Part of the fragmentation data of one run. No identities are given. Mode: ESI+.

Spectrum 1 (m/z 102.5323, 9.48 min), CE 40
strong (>30%): 56.9651
medium (5-30%): 88.0231 79.0179 61.0399

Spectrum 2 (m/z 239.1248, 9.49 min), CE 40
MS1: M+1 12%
strong (>30%): 239.1228 165.0898 116.0291 56.0068

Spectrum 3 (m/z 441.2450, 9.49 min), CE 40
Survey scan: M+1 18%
strong (>30%): 441.2446
medium (5-30%): 213.3999 173.6631 153.5336 124.6248 106.3914 82.2561 77.5251 60.5227

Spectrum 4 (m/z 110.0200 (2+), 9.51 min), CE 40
strong (>30%): 87.0040
medium (5-30%): 131.9740 113.9635 98.5122 96.0094 87.5056
weak (<5%): 97.0096 90.9477 86.5057 77.9987 76.5151 72.9372

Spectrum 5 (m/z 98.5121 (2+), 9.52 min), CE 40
strong (>30%): 131.9741 113.9641 87.0040 57.0450 56.9651
medium (5-30%): 172.4558 159.5505 98.5121 96.0092 91.6943 88.0235 76.5153 72.0445 53.8161

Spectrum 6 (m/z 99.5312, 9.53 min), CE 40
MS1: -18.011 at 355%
strong (>30%): 79.0183 56.9650
medium (5-30%): 83.0128

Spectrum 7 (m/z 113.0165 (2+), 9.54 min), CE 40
strong (>30%): 99.0060 98.0069 91.0011 89.0019
medium (5-30%): 137.9682 135.9704 122.8567 119.9572 117.9590 100.5101 90.0008 87.5173 78.5118 72.9372

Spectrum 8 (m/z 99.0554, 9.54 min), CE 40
strong (>30%): 56.9651
medium (5-30%): 91.1062 90.9263 87.0040 79.9625 78.9168 77.0379 75.9886 55.9032

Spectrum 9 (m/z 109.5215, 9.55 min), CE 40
strong (>30%): 87.0040
medium (5-30%): 96.0095 72.9371
weak (<5%): 90.9476 86.0064 77.9986 74.9976

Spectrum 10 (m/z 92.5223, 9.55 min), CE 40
strong (>30%): 73.7465 60.4197

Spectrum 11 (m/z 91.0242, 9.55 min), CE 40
strong (>30%): 76.5150 67.5100 56.9652
medium (5-30%): 89.3221 51.5075

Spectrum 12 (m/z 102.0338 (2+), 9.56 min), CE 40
strong (>30%): 88.0232 79.0180 76.5151 67.5100 56.9651
medium (5-30%): 97.0286 85.5206 61.0400 60.0448 58.5049
weak (<5%): 79.5196 59.0607

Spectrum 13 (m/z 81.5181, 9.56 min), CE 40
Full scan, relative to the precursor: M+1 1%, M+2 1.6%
strong (>30%): 56.9651
medium (5-30%): 78.8791 54.0340

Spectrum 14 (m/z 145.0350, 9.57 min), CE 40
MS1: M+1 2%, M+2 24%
strong (>30%): 122.0192 121.9660 62.9294
medium (5-30%): 97.0077 90.0198 84.9596 81.0144 60.9580 56.9651
weak (<5%): 100.1120 99.0032 78.9970

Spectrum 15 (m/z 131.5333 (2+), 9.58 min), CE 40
strong (>30%): 97.0096 88.0043 87.0040 85.5206 76.5151
medium (5-30%): 133.9745 115.9641 113.9636 106.0147 99.5121 98.0072 96.0095 88.0231 56.9651

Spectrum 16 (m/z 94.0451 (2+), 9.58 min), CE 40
strong (>30%): 80.0343 71.0291
medium (5-30%): 82.5370 80.5351 72.0279 71.5298 68.5265 59.5213
weak (<5%): 118.0348 100.0242 91.5424 81.0330 62.0239 60.0218

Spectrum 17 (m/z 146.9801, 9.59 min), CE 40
strong (>30%): 124.0147 123.9643 64.9275
medium (5-30%): 142.0253 97.0074 84.0443 56.9651
weak (<5%): 128.1402 122.0190 111.8414 104.9074 85.0885 63.9281 62.9294

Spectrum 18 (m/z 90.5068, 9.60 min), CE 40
strong (>30%): 76.5151 67.5100 56.9651
medium (5-30%): 85.5207 79.0182 64.4781 63.2199 61.7642 56.1149 53.8356 53.7274

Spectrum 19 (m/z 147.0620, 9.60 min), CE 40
strong (>30%): 124.0148 123.9641 64.9274
medium (5-30%): 142.0252 97.0077 84.0443 64.9548
weak (<5%): 92.0174 60.0338

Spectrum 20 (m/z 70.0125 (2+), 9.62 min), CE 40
strong (>30%): 139.9829 128.4122

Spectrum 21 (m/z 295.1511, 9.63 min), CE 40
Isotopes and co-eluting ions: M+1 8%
strong (>30%): 219.9868 123.0413 89.0087 67.9210

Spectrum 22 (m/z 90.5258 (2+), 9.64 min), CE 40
strong (>30%): 76.5151 67.5101 56.9651
medium (5-30%): 178.0556 88.0233 57.0559 56.4839

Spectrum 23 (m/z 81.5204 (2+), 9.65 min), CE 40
strong (>30%): 56.9651
medium (5-30%): 134.5261 121.1406 76.5154 56.0372

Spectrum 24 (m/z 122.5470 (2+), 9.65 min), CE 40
strong (>30%): 88.0231 79.0179 76.5152 67.5099 56.9650
medium (5-30%): 97.0285 90.5259 70.0126 58.5048
weak (<5%): 99.5309 88.5250 85.5206 79.5197

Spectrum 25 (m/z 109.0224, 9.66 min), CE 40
strong (>30%): 87.0040
medium (5-30%): 96.0095 86.0065 77.9985
weak (<5%): 95.0117 90.9477 84.0027 74.9976 72.9371

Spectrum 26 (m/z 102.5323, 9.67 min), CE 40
strong (>30%): 88.0232 56.9651
medium (5-30%): 79.0180 61.0399
weak (<5%): 97.0285

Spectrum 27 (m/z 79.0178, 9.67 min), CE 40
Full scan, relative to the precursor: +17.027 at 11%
strong (>30%): 60.0447 56.9650 52.0185

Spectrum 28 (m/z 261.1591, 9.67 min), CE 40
strong (>30%): 256.4083 204.7859 94.4325 50.8687

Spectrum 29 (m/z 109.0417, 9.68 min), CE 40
strong (>30%): 87.0039
medium (5-30%): 96.0094 86.0065 77.9986
weak (<5%): 95.0118 90.9480 74.9978 72.9371

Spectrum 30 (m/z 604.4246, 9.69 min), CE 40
strong (>30%): 567.7561 89.0599 87.0437 59.0496 53.9548

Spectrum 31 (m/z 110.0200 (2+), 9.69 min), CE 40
strong (>30%): 87.0040
medium (5-30%): 131.9739 113.9635 98.5121 96.0094 76.5151
weak (<5%): 97.0095 90.9477 88.0043 87.5057 86.5057 85.5207 77.9988 72.9370

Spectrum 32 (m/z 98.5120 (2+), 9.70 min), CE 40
strong (>30%): 87.0040 57.0450 56.9650
medium (5-30%): 173.5759 142.2094 131.9747 126.2222 119.3324 113.9633 109.1881 90.1582 84.4298 71.0492 56.0497

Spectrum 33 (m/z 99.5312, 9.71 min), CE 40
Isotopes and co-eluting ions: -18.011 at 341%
strong (>30%): 88.0228 83.0128 58.9609 56.9652

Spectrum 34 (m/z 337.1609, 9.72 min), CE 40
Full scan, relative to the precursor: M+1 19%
strong (>30%): 200.0964 78.9530 56.9654

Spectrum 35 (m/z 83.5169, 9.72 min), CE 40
strong (>30%): 62.8568 56.0497

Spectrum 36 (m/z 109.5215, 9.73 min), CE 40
strong (>30%): 87.0040
medium (5-30%): 96.0095 86.0066 72.9372
weak (<5%): 90.9479 77.9986 74.9976

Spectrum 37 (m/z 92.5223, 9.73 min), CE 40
strong (>30%): 75.2621 70.0461

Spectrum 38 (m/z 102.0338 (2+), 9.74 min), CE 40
strong (>30%): 88.0232 76.5151 67.5100 60.0448 56.9651
medium (5-30%): 85.5204 79.0180 59.0606 58.5049
weak (<5%): 61.0398

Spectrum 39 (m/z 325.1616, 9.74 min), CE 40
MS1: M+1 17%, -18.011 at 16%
strong (>30%): 142.9261 104.1256 96.8615 51.0571

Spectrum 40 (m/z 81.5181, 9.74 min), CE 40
strong (>30%): 56.9651
medium (5-30%): 78.9534 66.9633 54.0342

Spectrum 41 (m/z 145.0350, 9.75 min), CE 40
strong (>30%): 122.0191 121.9661 62.9294
medium (5-30%): 118.0651 102.9704 97.0077 90.0193 84.9597 81.0141 78.9970 60.9580
weak (<5%): 100.1121 99.0028 56.9652

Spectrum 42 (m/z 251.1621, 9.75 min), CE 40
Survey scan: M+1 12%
strong (>30%): 251.1607
medium (5-30%): 120.9414 107.9342 76.0826

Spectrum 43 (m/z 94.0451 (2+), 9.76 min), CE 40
strong (>30%): 80.0344 71.0291
medium (5-30%): 82.5371 80.5351 72.0280 71.5298 68.5265 59.5213
weak (<5%): 118.0347 100.0243 89.0396 81.0332 77.0085 62.0239

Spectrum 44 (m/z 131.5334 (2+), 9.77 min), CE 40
strong (>30%): 97.0096 88.0043 87.0040 76.5151
medium (5-30%): 133.9745 115.9637 106.0147 99.5121 98.0072 97.0285 96.0095 89.0020 88.0231 85.5206

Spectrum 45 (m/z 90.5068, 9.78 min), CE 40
strong (>30%): 76.5151 67.5100 56.9651
medium (5-30%): 88.0232

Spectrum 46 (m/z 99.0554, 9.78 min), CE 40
strong (>30%): 67.9964 57.0449 56.9651

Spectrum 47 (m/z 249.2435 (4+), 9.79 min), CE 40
strong (>30%): 977.1755 788.4489 759.1666 677.1287 331.6913 218.3173 175.5779 136.5134 125.0900 103.8266 84.9600 75.1159

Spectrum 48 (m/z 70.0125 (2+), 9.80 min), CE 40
strong (>30%): 134.4629

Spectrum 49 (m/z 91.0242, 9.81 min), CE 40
strong (>30%): 76.5150 67.5100 56.9652
medium (5-30%): 88.0231 55.6297

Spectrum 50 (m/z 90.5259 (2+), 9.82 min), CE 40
strong (>30%): 76.5151 67.5100 56.9652
medium (5-30%): 71.9113 55.8458

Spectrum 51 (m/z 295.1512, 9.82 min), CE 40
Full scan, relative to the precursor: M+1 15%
strong (>30%): 295.1508 123.0420
medium (5-30%): 158.1539 69.0101

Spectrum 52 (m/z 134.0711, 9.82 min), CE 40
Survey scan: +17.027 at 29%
strong (>30%): 134.0710 99.0060 90.0009
medium (5-30%): 120.9645 119.9569 100.0060 98.0077 91.0007 71.0291

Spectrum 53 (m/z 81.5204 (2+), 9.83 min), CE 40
strong (>30%): 67.5100 56.9651
medium (5-30%): 127.4201 85.5204 83.1486 76.5152 72.2077 71.9617 55.5585 54.1052

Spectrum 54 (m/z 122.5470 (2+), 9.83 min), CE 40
strong (>30%): 88.0232 79.0179 76.5151 67.5100 56.9651
medium (5-30%): 99.5310 97.0286 90.5259 70.0126 58.5048
weak (<5%): 88.5250 85.5204 79.5198

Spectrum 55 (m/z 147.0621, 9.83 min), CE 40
strong (>30%): 124.0154 123.9643 64.9275
medium (5-30%): 142.0257 97.0078 56.9652
weak (<5%): 51.9709

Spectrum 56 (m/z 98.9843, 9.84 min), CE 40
strong (>30%): 98.9842
medium (5-30%): 96.9810 57.0449 56.9652

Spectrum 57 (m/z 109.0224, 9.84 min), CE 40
strong (>30%): 87.0040
medium (5-30%): 96.0094 86.0065
weak (<5%): 95.0118 90.9477 77.9989 74.9978 72.9372

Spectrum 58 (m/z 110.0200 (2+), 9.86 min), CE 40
strong (>30%): 113.9635 87.0040
medium (5-30%): 131.9740 98.5121 96.0094 87.5057
weak (<5%): 112.9670 97.0094 90.9477 88.0043 86.5057 77.9987 76.5151 72.9371

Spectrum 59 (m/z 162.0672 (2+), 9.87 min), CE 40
strong (>30%): 140.0299 139.9821 116.9657 84.9595
medium (5-30%): 189.0433 111.6914 107.6860 96.7613 88.8267 81.0166 74.5029 63.4789 55.5469

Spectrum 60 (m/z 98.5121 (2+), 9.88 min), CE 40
strong (>30%): 113.9639 87.0041 57.0450 56.9652
medium (5-30%): 131.9740 128.4284 102.8977 96.0094 82.3069 72.0445 71.0493 55.3641

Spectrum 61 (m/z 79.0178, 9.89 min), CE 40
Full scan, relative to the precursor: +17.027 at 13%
strong (>30%): 67.5100 60.0446 56.9651 52.0185
medium (5-30%): 77.3915 67.4786 66.2308 59.7267

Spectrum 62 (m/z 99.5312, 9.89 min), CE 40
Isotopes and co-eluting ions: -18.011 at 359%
strong (>30%): 75.9742 68.0147 56.9652

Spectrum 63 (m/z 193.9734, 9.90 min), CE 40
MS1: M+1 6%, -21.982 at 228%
strong (>30%): 135.0441
medium (5-30%): 107.0492 92.0830 54.9449

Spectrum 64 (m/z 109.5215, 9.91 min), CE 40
strong (>30%): 87.0040
medium (5-30%): 96.0095 86.0065 72.9373
weak (<5%): 90.9474 77.9986

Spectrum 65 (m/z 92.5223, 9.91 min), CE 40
strong (>30%): 84.5664 60.9580 58.1104

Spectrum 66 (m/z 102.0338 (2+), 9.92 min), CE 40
strong (>30%): 88.0232 79.0179 76.5151 67.5100 60.0448 56.9651
medium (5-30%): 97.0286 85.5206 70.0126 61.0398 58.5049
weak (<5%): 59.0606

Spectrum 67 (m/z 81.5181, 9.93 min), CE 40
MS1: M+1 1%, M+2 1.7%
strong (>30%): 56.9650
medium (5-30%): 74.9059 54.0341

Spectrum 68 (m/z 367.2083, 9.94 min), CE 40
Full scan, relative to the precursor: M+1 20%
strong (>30%): 367.2090
medium (5-30%): 270.1290 224.0356 72.1008

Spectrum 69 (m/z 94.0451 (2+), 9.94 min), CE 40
strong (>30%): 80.0344 71.0291
medium (5-30%): 82.5371 80.5351 72.0279 71.5298 68.5265 59.5214
weak (<5%): 118.0347 100.0242 81.0332 62.0238 60.0219 50.5161

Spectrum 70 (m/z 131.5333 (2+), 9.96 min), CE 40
strong (>30%): 97.0096 88.0043 87.0040 76.5151
medium (5-30%): 133.9744 115.9638 106.0145 99.5121 98.0072 96.0094 89.0021 88.0231 85.5206 56.9651

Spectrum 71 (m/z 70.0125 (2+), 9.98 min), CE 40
strong (>30%): 118.5131 114.0160 83.5811 78.9869 73.9181

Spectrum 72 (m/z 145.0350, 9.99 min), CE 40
strong (>30%): 122.0192 121.9660 62.9294
medium (5-30%): 97.0077 90.0198 84.9598 78.9970 60.9579
weak (<5%): 102.9704 100.1123 99.0033 81.0147 56.9651

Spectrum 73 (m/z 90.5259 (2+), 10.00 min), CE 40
strong (>30%): 76.5151 67.5103 56.9651
medium (5-30%): 151.2807 135.9073 117.8709 106.2266 92.0769 68.0597 54.0758 50.4001

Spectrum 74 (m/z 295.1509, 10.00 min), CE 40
strong (>30%): 93.5183 92.0762 56.9650 50.2152

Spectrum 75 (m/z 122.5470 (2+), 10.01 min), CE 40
strong (>30%): 88.0232 79.0179 76.5151 67.5100 56.9651
medium (5-30%): 99.5309 97.0286 90.5259 70.0126 58.5048
weak (<5%): 95.0491 88.5250 85.5204 79.5197

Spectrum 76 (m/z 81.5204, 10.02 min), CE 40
strong (>30%): 67.5098 56.9651 54.0341
medium (5-30%): 76.5157 58.2575 56.3356 56.1053

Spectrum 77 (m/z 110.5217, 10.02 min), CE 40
strong (>30%): 87.0040
medium (5-30%): 97.0096 96.0095 88.0043 72.9371 56.9651
weak (<5%): 108.9580 90.9480 77.9986

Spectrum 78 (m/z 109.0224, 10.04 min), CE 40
strong (>30%): 87.0040
medium (5-30%): 96.0095 86.0065
weak (<5%): 90.9477 84.0030 77.9986 74.9975 72.9372

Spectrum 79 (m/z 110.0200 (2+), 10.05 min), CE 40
strong (>30%): 113.9635 96.0095 87.0041
medium (5-30%): 131.9740 98.5123 87.5056 86.5057 77.9988 72.9372
weak (<5%): 97.0094 90.9477 88.0044 86.0066 74.9978

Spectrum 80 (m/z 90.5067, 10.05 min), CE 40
strong (>30%): 76.5151 67.5100 56.9651
medium (5-30%): 85.5206 79.0176 66.3224 64.8616 57.4095

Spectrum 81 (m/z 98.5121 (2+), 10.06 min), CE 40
strong (>30%): 87.0038 72.0445 57.0451 56.9650
medium (5-30%): 192.0263 131.9740 117.3464 113.9634 93.1620 89.0926 82.0292 81.0696 57.0524 56.0499

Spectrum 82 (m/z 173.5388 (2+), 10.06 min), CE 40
strong (>30%): 150.0146 122.0196 99.0033
medium (5-30%): 284.6992 228.0749 149.9407 148.9768 129.0198 126.1536 97.6372 97.0081 92.0819 90.9033 56.9652

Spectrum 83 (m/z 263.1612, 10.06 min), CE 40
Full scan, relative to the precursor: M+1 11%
strong (>30%): 263.1612
medium (5-30%): 173.0559 67.0078 64.9199

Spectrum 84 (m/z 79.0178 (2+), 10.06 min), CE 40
strong (>30%): 60.0447 52.0184
medium (5-30%): 136.3094 101.0540 92.8079 92.0829 84.2306 74.6396 71.1794 58.5565 56.9651 51.1994

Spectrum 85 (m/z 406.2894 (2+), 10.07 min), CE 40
strong (>30%): 445.5870 404.3245 205.2324 110.7704 96.5550 89.0598 85.1316 59.1733

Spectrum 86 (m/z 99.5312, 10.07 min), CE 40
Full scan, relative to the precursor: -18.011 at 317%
strong (>30%): 83.0125 56.9650 54.0784 51.0471

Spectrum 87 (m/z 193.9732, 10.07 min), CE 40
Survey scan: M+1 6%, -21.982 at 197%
strong (>30%): 135.0440
medium (5-30%): 107.0491 69.0923 58.0653

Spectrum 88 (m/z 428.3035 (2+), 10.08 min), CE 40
strong (>30%): 724.1667 630.4861 345.6417 325.5199 145.7501 133.0847 91.7160 89.9458 89.0596 87.0436 84.5681 73.0286 62.4915

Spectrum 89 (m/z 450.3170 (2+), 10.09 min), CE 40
strong (>30%): 683.1236 196.7982 166.3098 163.2523 107.5731 107.5652 89.0596 88.7697 63.6594

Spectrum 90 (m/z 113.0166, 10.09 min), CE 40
strong (>30%): 98.0073 89.0020
medium (5-30%): 100.0058 99.0060 91.0009 90.9473 90.0009 72.9373 67.0544
weak (<5%): 98.0497 83.0918

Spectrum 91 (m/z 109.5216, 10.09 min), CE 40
strong (>30%): 87.0040
medium (5-30%): 96.0095 86.0065 72.9371
weak (<5%): 90.9478 77.9985 74.9977

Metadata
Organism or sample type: Canis lupus familiaris
Instrument: Thermo Q Exactive Orbitrap
This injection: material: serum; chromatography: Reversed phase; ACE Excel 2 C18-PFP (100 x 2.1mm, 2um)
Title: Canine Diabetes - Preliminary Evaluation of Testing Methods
